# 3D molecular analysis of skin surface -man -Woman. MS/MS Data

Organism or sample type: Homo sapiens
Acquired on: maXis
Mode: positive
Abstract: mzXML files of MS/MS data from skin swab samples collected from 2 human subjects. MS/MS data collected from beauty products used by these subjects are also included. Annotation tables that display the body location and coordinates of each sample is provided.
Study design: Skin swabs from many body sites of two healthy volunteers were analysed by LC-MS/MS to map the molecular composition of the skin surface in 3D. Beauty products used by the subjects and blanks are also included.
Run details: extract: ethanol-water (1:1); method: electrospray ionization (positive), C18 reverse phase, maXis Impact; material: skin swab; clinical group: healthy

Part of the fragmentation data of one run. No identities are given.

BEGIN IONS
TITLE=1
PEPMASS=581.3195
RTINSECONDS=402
269.1815 12
284.2311 11
301.1540 15
419.2333 13
547.3586 14
564.3072 12
579.3140 18
579.3268 11
579.3668 13
581.3279 100
END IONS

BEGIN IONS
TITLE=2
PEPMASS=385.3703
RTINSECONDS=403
154.0073 18
196.1768 23
208.2667 23
244.9234 19
261.9359 19
301.1631 18
324.3318 93
343.1853 21
383.2013 24
385.3738 100
END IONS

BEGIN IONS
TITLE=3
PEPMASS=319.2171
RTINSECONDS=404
163.1014 57
184.1513 64
201.2128 47
224.0245 66
264.2086 60
280.2755 65
299.3388 61
308.7891 47
316.3190 49
317.2140 100
END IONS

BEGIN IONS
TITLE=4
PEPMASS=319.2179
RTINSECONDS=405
176.9708 42
209.0460 100
216.7737 82
247.8228 66
253.1082 84
278.2434 76
301.1392 87
303.1908 61
317.2048 87
317.3643 66
END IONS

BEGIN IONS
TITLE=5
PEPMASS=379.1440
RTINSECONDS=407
89.0629 8
123.0834 11
165.0519 8
171.0792 9
212.9956 8
309.1638 9
325.1987 10
377.2379 16
377.2807 8
379.1496 100
END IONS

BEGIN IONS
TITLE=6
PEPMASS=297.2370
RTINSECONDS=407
123.1137 41
128.1125 31
141.1262 46
149.1359 31
169.1599 67
183.1381 77
233.2282 42
243.2074 28
251.2406 100
261.2164 60
END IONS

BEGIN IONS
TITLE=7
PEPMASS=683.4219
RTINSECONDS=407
119.0794 64
227.1277 64
297.1428 66
347.1684 100
367.2617 65
391.1925 66
598.3266 88
645.9023 100
652.3881 74
680.3392 80
END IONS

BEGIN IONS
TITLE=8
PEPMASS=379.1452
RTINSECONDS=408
147.9428 69
177.0979 71
199.0252 73
223.1408 100
263.8919 76
274.6959 73
339.1659 75
355.3748 81
377.1645 80
377.2352 76
END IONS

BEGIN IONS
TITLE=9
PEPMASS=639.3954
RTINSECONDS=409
157.0880 22
209.1612 18
231.2102 19
240.1164 17
283.1788 16
391.2029 21
539.4258 29
554.2932 19
561.4007 100
562.3959 28
END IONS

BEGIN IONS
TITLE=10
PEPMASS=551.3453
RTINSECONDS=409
215.0874 9
451.2257 9
473.3435 24
478.3371 8
518.3167 9
527.3229 9
536.3514 9
545.3529 16
549.3155 11
551.3532 100
END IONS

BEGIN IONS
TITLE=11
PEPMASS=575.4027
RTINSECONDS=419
222.7485 85
243.1235 85
303.8914 93
357.8480 85
358.2434 80
374.6870 100
416.2815 81
421.1514 78
475.3079 91
547.0520 80
END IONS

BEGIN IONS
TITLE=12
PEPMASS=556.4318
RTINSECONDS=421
133.0874 15
257.2504 14
265.1623 21
345.2992 15
371.2372 21
539.4155 62
540.4250 37
541.4178 17
554.3745 13
556.4399 100
END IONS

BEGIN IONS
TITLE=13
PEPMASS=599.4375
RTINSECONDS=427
202.7771 8
216.9496 8
297.2383 15
325.1374 7
325.1982 100
326.2034 21
415.2370 8
596.4496 7
597.3505 10
597.4216 11
END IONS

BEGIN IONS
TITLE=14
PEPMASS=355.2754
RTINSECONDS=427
189.7902 7
191.1802 5
192.0315 6
241.7815 6
247.0307 5
311.1088 6
312.7610 7
318.1838 6
353.1737 11
355.2807 100
END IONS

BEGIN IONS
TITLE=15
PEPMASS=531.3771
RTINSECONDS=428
148.1268 5
239.1796 5
298.2105 4
303.9606 5
362.2362 5
367.7689 4
417.6580 4
471.3282 5
520.2667 4
531.3835 100
END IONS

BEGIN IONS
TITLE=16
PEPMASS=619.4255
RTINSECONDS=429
133.1049 75
158.9669 73
197.1231 71
231.1254 81
289.2090 73
293.1896 78
537.2734 76
591.7827 73
597.3467 100
600.3398 87
END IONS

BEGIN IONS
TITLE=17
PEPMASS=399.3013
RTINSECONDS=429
109.0984 23
113.0988 22
232.1310 24
255.0911 25
283.2624 37
311.2931 100
312.3036 46
368.1430 22
397.2106 27
397.2919 38
END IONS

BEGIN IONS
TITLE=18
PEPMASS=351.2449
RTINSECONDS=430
78.9838 58
166.9983 78
185.0545 91
193.8561 65
254.1384 100
288.1506 64
292.0184 75
301.2427 89
331.2236 73
331.2960 80
END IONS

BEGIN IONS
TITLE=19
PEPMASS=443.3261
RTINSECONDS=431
83.0881 50
133.0864 52
137.1023 54
209.1120 54
237.0479 49
245.0697 55
255.2467 55
325.3091 100
399.2040 55
423.3552 52
END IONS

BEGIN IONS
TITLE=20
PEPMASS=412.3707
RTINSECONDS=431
97.1206 32
111.0444 25
148.0661 27
219.2715 30
253.2124 30
286.2243 25
311.2940 100
402.8030 32
410.2572 26
410.7632 27
END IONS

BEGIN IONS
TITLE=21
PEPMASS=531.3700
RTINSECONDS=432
102.0934 78
337.2636 78
374.3205 78
406.3380 81
452.7780 100
492.8313 75
509.2884 75
511.7798 75
528.7856 78
529.4012 81
END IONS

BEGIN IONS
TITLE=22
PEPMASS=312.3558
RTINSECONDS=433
147.1134 11
149.0535 11
156.0418 11
161.1373 9
220.2127 11
222.0537 11
229.9738 10
263.8011 11
309.1737 11
312.3585 100
END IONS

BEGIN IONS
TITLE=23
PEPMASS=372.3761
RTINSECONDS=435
219.0417 36
225.1071 37
329.1700 30
331.1654 28
350.2117 29
351.7815 30
354.3742 73
355.3761 28
370.3776 34
372.3814 100
END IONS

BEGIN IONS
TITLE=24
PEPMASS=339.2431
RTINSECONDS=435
139.1069 24
160.0099 26
246.0741 22
297.1731 20
300.0553 23
301.2218 18
321.3120 18
324.3636 25
332.7029 26
337.1013 100
END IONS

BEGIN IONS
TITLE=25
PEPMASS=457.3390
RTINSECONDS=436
111.0801 74
115.0737 73
181.8142 67
217.1605 82
225.2564 100
243.2132 67
344.2295 88
409.7635 92
455.1953 71
455.3532 80
END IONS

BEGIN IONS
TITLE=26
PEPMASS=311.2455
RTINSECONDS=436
144.0898 87
149.1531 89
249.2565 73
259.2434 80
276.0827 100
277.2480 76
292.8316 98
294.0795 76
304.0853 82
309.1982 89
END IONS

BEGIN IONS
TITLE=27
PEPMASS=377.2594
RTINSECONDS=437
95.0855 22
133.0841 17
195.1214 17
261.1343 21
265.1378 18
317.1902 16
336.1825 16
338.1194 12
375.2363 16
377.2636 100
END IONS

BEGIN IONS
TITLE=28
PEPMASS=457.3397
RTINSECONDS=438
109.0962 75
131.0872 86
206.8044 82
226.2193 74
322.1830 100
349.7686 81
350.1819 72
370.0508 86
447.2386 74
455.2888 68
END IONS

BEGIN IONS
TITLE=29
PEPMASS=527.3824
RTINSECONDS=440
95.0836 19
111.0822 19
189.1627 21
323.2092 20
451.3251 36
460.3182 22
461.8098 22
514.6251 21
525.3440 20
527.3890 100
END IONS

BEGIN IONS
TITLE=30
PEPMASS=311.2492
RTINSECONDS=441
82.0843 72
97.0657 69
139.1069 57
195.1662 60
213.1638 55
255.0019 52
266.1986 60
273.1801 100
276.2845 72
309.1391 70
END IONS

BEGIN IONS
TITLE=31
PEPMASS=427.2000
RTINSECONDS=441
142.9358 53
146.0844 56
254.9257 46
265.2578 44
311.2968 94
384.2122 41
385.1752 100
425.2111 71
425.2863 98
425.3752 48
END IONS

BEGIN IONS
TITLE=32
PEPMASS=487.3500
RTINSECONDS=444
201.1140 70
220.1213 97
267.2130 75
331.0388 78
403.1648 69
425.2989 72
426.9218 100
443.3456 73
467.2063 81
472.0414 80
END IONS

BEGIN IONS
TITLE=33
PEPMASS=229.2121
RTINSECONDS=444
127.9885 97
215.0015 100
END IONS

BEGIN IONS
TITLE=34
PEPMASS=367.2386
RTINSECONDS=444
113.1327 11
122.8509 10
143.0001 13
153.0234 13
208.1290 9
218.1061 13
275.2931 14
325.1014 11
349.2181 14
365.1332 100
END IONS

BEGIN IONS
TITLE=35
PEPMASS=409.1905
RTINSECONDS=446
125.0268 79
153.9605 98
156.9508 82
229.0483 70
287.1514 70
310.1617 68
371.1750 100
381.3344 70
391.3182 79
407.2608 62
END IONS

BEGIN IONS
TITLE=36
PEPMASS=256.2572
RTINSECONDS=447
119.0901 100
119.1488 73
121.1077 70
155.0862 73
189.1257 70
203.1400 71
211.1404 70
229.1807 80
231.0436 75
237.2197 87
END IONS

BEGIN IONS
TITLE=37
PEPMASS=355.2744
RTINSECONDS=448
188.0747 62
238.1834 51
246.8709 54
266.2571 41
295.2760 41
324.9577 50
332.3000 41
335.2454 56
353.2626 99
353.3474 100
END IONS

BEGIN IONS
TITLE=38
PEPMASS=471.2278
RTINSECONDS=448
126.9255 85
133.0865 75
142.9381 100
166.0889 95
199.1261 93
233.1296 85
310.2771 79
321.2156 74
468.1013 74
469.2690 75
END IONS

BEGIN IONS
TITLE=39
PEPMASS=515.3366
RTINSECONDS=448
264.1956 34
377.3302 26
482.3158 100
482.8176 60
482.9356 26
483.3109 55
512.3166 79
512.8151 49
512.8763 29
513.3153 68
END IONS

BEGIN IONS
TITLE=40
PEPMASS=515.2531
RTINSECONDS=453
142.9416 75
221.1147 79
284.2649 77
339.1967 79
345.7603 77
432.9927 86
439.2774 100
482.3027 73
490.3033 77
493.7558 73
END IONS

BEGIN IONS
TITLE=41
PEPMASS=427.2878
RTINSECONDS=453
265.1575 33
299.1564 33
307.1615 35
311.2960 73
329.1917 58
329.6867 59
347.3127 41
373.7858 33
425.2437 43
427.2896 100
END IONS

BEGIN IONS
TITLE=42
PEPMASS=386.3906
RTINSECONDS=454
125.0959 50
283.1956 37
335.8766 47
339.3728 66
345.6828 39
349.2258 42
362.8655 45
368.3899 100
369.3803 40
369.4023 46
END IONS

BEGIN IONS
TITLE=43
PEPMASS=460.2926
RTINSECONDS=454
339.3148 57
367.9637 37
425.3513 57
426.3449 48
444.3480 34
449.8021 34
457.3068 54
457.3427 64
458.3272 92
458.4161 100
END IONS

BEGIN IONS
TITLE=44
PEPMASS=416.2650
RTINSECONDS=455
159.1151 77
270.1759 69
283.2693 71
304.2906 77
307.1756 100
318.1911 84
339.2262 76
404.1950 89
413.2659 95
413.4265 71
END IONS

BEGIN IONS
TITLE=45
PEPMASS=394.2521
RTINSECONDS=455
102.0662 92
133.0936 73
167.1116 95
251.1616 90
259.0067 81
276.1426 81
285.1584 76
299.0052 100
308.1461 78
348.3040 78
END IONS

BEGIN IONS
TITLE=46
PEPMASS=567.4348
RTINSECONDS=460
117.0888 36
133.0866 100
155.1830 34
177.1106 62
179.1140 32
221.1404 49
223.1497 47
329.2982 55
371.2224 80
565.3410 41
END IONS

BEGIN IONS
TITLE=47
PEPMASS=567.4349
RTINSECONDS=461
133.0885 48
156.9110 34
177.1122 68
224.1707 31
285.2799 45
325.2193 31
327.2188 33
371.2247 34
565.3431 58
567.4353 100
END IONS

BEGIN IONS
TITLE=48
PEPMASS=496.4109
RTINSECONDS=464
178.1226 22
226.9466 24
283.1753 32
285.2773 45
287.1785 23
435.3838 23
455.2469 22
479.3927 100
479.5611 24
496.4114 32
END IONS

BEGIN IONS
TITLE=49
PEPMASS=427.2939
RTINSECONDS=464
82.9831 42
129.0558 40
253.8055 38
290.9346 48
311.2354 44
320.7810 44
326.2762 39
384.1854 42
394.3401 39
425.2812 100
END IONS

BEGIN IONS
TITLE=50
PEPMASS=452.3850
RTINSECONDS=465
133.0890 22
173.1295 24
239.1502 32
240.1535 23
265.8225 34
413.2688 24
435.3715 100
436.3775 28
437.3810 41
452.3881 29
END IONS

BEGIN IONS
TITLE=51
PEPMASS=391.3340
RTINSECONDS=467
149.0221 21
195.0747 25
195.1221 100
196.1325 21
197.1373 23
277.2153 21
325.2709 39
374.8990 20
389.2031 21
389.4073 33
END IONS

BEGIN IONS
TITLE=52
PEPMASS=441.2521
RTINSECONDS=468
121.0661 17
150.0247 17
163.1574 22
166.9829 15
185.0871 16
281.2384 17
309.2405 15
325.2729 31
425.3482 16
441.2538 100
END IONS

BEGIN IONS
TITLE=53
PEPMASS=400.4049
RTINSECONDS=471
116.0709 88
171.1416 83
249.0462 85
283.2725 87
284.2649 92
309.2860 100
319.9330 77
381.2922 85
382.4070 79
383.3197 88
END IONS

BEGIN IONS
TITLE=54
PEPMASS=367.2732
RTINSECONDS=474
100.9691 10
135.1147 12
149.0219 11
221.1944 9
301.2115 13
303.3396 11
345.1904 10
352.3829 11
365.1379 100
365.2043 11
END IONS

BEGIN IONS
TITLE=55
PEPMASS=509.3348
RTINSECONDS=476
337.2383 78
369.2513 82
375.2224 65
395.2831 70
420.1061 100
439.3441 92
468.3557 66
472.3225 99
485.3191 74
486.2965 76
END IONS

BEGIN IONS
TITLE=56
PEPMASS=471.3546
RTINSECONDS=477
197.1371 53
219.1833 53
281.1859 61
299.1082 68
364.4290 66
429.2979 62
453.3503 58
455.3516 56
468.3040 54
469.3611 100
END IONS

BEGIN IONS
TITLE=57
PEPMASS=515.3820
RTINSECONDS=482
123.1268 98
147.0121 93
155.1035 93
159.1100 89
194.9300 82
242.7266 86
257.2509 86
371.2350 100
375.3150 100
512.3425 86
END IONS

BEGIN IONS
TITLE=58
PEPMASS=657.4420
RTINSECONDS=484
155.9077 86
367.2537 89
389.2263 77
587.4812 74
601.9159 92
619.6183 100
640.8935 79
645.3706 92
653.2876 88
654.4551 79
END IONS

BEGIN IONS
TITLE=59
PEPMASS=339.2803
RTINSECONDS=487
110.9731 11
159.1927 10
186.9599 10
210.1378 15
241.0977 15
320.9980 12
321.2690 15
331.2269 11
336.1716 12
337.1033 100
END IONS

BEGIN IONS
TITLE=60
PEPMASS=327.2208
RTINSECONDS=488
120.1109 45
169.0259 54
182.1632 67
224.2359 43
248.2379 59
249.2533 46
267.7238 73
282.0976 54
284.2914 50
325.2749 100
END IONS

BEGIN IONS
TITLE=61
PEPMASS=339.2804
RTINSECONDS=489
181.1599 13
200.1609 13
277.9377 17
285.2789 11
296.2885 19
321.2547 18
337.1034 100
337.1649 16
337.1941 17
337.2234 23
END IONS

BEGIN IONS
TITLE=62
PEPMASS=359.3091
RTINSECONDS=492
111.1152 15
111.1452 13
123.1188 14
192.9980 16
249.2561 21
267.2687 60
268.2693 16
341.3041 100
342.3072 35
343.3144 13
END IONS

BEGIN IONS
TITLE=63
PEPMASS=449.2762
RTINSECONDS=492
167.0703 18
206.9648 15
226.9445 17
300.3521 13
309.3769 13
337.0738 13
381.2970 100
382.3732 14
436.9402 13
447.3526 27
END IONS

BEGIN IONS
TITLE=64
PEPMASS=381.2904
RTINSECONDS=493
117.0937 89
215.8426 100
229.1052 78
268.2516 87
287.7956 80
332.9134 91
335.0923 83
364.2843 98
378.2237 94
379.2812 81
END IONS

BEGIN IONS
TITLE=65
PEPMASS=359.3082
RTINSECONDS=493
121.1076 25
151.1432 19
163.0733 19
201.1844 19
267.2661 57
285.2838 34
299.1389 20
312.7219 20
341.3042 100
342.3084 46
END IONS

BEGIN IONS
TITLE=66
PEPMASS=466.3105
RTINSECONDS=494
116.1179 5
141.0904 6
272.7033 7
401.1789 6
425.2657 7
430.3014 6
430.7958 6
435.3644 5
463.3335 5
466.3165 100
END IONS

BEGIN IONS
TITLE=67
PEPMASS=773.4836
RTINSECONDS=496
273.1602 13
373.2159 37
484.1256 15
705.5125 99
706.5139 100
707.5292 31
727.5106 17
735.4343 13
771.8102 17
771.9595 13
END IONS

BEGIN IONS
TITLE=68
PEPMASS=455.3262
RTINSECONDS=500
213.1872 41
227.1125 51
266.2021 50
290.1881 60
313.2540 48
381.4126 40
395.3247 37
412.1525 40
452.9225 53
453.3368 100
END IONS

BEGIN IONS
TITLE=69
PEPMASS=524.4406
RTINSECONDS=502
149.1045 27
253.1429 27
267.9193 29
385.1882 33
488.7660 34
507.4237 100
508.4197 42
510.3940 29
522.5975 48
522.6342 33
END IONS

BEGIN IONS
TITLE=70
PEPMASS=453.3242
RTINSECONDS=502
143.0667 16
149.1312 17
216.1791 16
226.9533 20
359.0421 19
359.7325 21
416.3083 16
451.3097 19
451.3425 56
453.3295 100
END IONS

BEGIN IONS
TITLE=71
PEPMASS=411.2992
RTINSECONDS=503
143.0834 64
151.1530 82
158.9493 100
227.0403 89
231.0495 71
243.1512 82
298.3472 75
328.9055 64
389.3439 87
393.2140 100
END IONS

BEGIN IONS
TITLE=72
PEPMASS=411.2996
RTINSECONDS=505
137.1374 22
163.1421 19
250.1719 17
298.3411 19
299.2424 20
354.3061 12
373.2357 16
376.3993 15
385.3486 12
411.3029 100
END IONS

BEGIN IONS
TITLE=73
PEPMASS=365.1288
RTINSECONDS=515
158.9606 88
208.2349 82
231.2278 80
242.1401 86
243.0936 86
253.8207 82
261.7681 100
289.1949 92
297.2311 82
334.3127 82
END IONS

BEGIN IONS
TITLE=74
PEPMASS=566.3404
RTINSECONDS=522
158.9614 11
430.9158 17
498.9062 9
528.8407 8
532.3591 100
532.8595 71
533.3536 20
533.8661 15
563.3681 12
563.8630 13
END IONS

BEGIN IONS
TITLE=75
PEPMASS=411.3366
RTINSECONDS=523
109.0691 85
204.1254 74
223.0810 72
299.3489 70
300.8971 98
303.1419 79
339.6987 83
372.8548 100
393.2139 74
408.4379 68
END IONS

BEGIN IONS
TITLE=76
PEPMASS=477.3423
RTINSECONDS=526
177.0741 68
210.1180 46
239.1028 54
270.9711 46
313.7087 44
439.2985 44
444.3007 100
458.2628 47
464.0929 49
475.3272 52
END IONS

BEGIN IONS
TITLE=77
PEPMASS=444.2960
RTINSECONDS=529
262.1136 62
311.9207 58
402.3527 51
403.3034 66
428.2641 75
433.3080 51
433.8344 60
434.3568 49
442.3592 100
442.7261 59
END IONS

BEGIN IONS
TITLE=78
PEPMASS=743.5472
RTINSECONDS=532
226.9610 88
384.2321 68
485.3535 73
536.9414 70
661.3913 100
697.7123 67
718.1530 83
727.7537 97
740.0958 73
740.4777 68
END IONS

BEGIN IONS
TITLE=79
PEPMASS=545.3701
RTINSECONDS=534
115.1080 9
185.1385 9
214.1566 9
231.1950 9
313.2011 9
444.8640 9
455.7607 14
478.8203 9
543.3926 26
545.3762 100
END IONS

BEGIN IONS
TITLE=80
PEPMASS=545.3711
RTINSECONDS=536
180.1171 52
211.1175 66
214.1504 75
226.9568 53
297.1669 60
320.9167 56
430.3590 58
435.3405 53
543.4130 100
543.6408 58
END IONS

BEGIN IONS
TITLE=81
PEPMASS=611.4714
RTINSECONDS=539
344.0560 29
423.3758 29
590.6774 39
593.0515 31
608.7501 53
608.9084 30
609.0721 52
609.4127 100
609.5053 64
609.7509 33
END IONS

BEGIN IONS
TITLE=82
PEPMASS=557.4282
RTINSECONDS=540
279.0772 100
308.1178 83
327.2149 100
337.0883 83
353.3139 90
420.8814 79
454.3678 77
490.4309 87
521.4156 83
553.9008 79
END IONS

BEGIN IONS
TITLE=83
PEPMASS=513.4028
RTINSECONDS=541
121.0967 35
178.9593 42
222.9591 36
226.9420 37
434.8911 37
453.7725 35
456.3552 36
506.3595 37
510.3924 61
511.3776 100
END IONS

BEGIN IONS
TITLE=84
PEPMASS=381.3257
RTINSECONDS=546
145.9372 73
158.9629 71
341.1898 53
370.1695 100
379.2038 57
END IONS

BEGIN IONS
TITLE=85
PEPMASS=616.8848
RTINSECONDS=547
393.2818 15
478.3445 12
582.4014 76
582.9067 100
583.4105 58
583.9090 16
594.7162 14
598.3670 12
613.3824 13
614.4070 18
END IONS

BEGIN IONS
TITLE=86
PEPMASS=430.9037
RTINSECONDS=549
184.8896 11
226.9522 100
298.0320 12
309.2722 12
311.2913 18
341.3079 10
362.9241 33
365.1417 15
429.3036 12
429.3543 13
END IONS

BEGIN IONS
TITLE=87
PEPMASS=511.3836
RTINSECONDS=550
158.9643 58
226.9435 63
296.8199 63
441.3277 71
469.3664 100
470.3735 66
486.3534 69
505.1020 74
508.3637 79
509.3964 68
END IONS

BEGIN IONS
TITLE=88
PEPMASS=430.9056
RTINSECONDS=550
84.0324 18
226.9509 100
227.9560 15
294.9448 16
365.1378 17
367.2726 16
391.3928 15
413.3613 18
428.3004 24
429.3204 23
END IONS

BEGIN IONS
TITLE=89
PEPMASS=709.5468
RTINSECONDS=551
90.9720 20
157.1054 20
297.2421 25
365.1340 34
679.4692 21
687.7904 22
706.4893 53
707.3662 20
707.4894 27
709.5516 100
END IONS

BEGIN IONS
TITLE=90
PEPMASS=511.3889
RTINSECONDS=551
127.0692 7
209.1122 6
212.1394 7
226.9551 5
341.8669 5
396.4217 5
446.8561 6
479.4215 5
509.7832 5
511.3958 100
END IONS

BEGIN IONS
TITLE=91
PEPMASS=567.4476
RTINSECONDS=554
150.9062 17
158.9646 27
189.8616 19
226.9504 52
294.9419 40
362.9286 100
430.9175 44
537.3431 22
564.3831 19
565.4006 19
END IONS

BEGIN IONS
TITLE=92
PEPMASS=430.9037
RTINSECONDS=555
111.0803 18
158.9702 26
185.1387 33
226.9515 100
227.9547 18
283.2795 19
294.9375 20
362.9302 20
429.3142 15
429.3769 20
END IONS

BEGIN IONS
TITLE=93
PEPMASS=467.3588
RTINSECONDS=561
158.9671 61
185.1168 74
226.9471 80
240.1563 65
283.2256 100
343.3146 58
385.8450 68
424.4784 59
441.9094 59
465.3748 61
END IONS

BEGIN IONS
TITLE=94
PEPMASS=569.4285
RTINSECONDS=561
156.8785 25
226.9511 100
294.9352 48
295.0089 27
362.9254 75
430.9073 42
496.3419 25
545.6189 27
567.3925 34
567.4510 27
END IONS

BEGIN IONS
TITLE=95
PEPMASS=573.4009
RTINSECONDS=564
226.9555 20
551.7214 17
570.0515 24
570.1379 22
570.3566 20
570.4029 19
570.4453 36
571.3390 18
571.4574 22
573.4071 100
END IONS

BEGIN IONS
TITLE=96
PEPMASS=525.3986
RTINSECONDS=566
185.8890 15
201.0487 14
270.3155 12
320.8612 18
490.3022 17
522.3923 19
522.8747 20
522.9794 20
523.4300 100
523.8536 20
END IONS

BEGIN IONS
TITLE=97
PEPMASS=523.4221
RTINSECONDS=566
144.9845 76
158.9691 55
172.1399 57
184.9053 52
226.9470 100
317.9098 57
479.4073 54
520.3724 50
521.3679 93
521.8784 55
END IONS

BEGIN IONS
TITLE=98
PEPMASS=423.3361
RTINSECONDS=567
263.9559 18
350.2075 14
353.2422 13
355.1413 14
421.2074 12
423.3423 100
END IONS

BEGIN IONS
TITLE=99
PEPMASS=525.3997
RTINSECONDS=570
388.8429 17
413.6624 16
437.1789 17
445.4996 20
478.0947 16
522.3906 20
523.2280 21
523.3636 17
523.4398 100
523.4921 22
END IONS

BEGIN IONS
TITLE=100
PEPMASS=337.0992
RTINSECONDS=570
111.0826 98
170.1904 87
226.9513 100
250.0846 70
258.1336 77
275.2280 77
297.8163 89
321.3204 91
322.3273 68
335.1812 70
END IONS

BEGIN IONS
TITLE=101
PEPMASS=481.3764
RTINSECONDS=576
184.8948 65
277.1820 71
296.3368 100
308.7961 56
317.1196 56
344.2150 83
346.8678 54
359.3328 58
478.2368 60
479.4058 96
END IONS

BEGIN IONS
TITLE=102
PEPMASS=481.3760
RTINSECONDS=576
171.0270 58
269.8025 24
311.9237 72
347.1829 58
357.2757 70
381.7664 72
415.3466 94
462.4346 100
469.8904 50
474.5051 28
END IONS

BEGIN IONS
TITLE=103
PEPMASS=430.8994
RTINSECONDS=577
158.9672 18
226.9521 100
227.9653 12
228.9608 12
294.9446 12
363.9314 10
365.1398 27
386.3299 12
428.3248 9
428.3706 8
END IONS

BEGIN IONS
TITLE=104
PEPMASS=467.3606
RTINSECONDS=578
90.8770 85
156.9208 70
168.1086 59
226.8275 83
226.9550 67
265.9585 63
398.2028 69
441.4449 100
452.3592 89
465.4784 65
END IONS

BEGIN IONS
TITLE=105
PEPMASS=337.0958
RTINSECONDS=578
188.9821 71
224.9758 89
233.2118 76
251.2433 89
267.0828 84
292.1782 53
311.7971 62
321.3192 87
335.1855 76
335.1991 100
END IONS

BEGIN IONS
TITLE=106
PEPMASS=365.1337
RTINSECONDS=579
76.1094 7
147.8869 8
156.0716 6
158.9624 18
177.1586 7
188.1702 6
210.8568 7
226.9497 27
363.2522 7
365.1344 100
END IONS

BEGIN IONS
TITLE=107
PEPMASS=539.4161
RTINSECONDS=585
269.7958 69
291.9060 55
302.6917 88
305.1727 55
359.8723 62
427.9133 62
510.6595 69
521.1384 57
537.4517 100
537.8407 98
END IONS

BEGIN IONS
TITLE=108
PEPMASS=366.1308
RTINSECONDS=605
144.9825 100
190.0453 62
211.2417 88
220.9372 65
233.0691 94
244.9237 85
285.2558 42
296.8614 56
326.2294 88
327.2296 90
END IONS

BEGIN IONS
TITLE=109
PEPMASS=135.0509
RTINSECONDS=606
92.0034 25
95.0604 17
108.9840 17
114.9585 18
115.9651 100
117.9581 20
121.0858 23
126.0437 16
131.0805 17
135.0510 38
END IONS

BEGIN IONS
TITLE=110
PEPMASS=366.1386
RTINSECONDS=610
125.0379 95
220.9384 74
238.0020 79
276.8075 78
301.8924 100
328.8912 48
336.8947 91
344.7653 83
364.1819 64
366.1386 65
END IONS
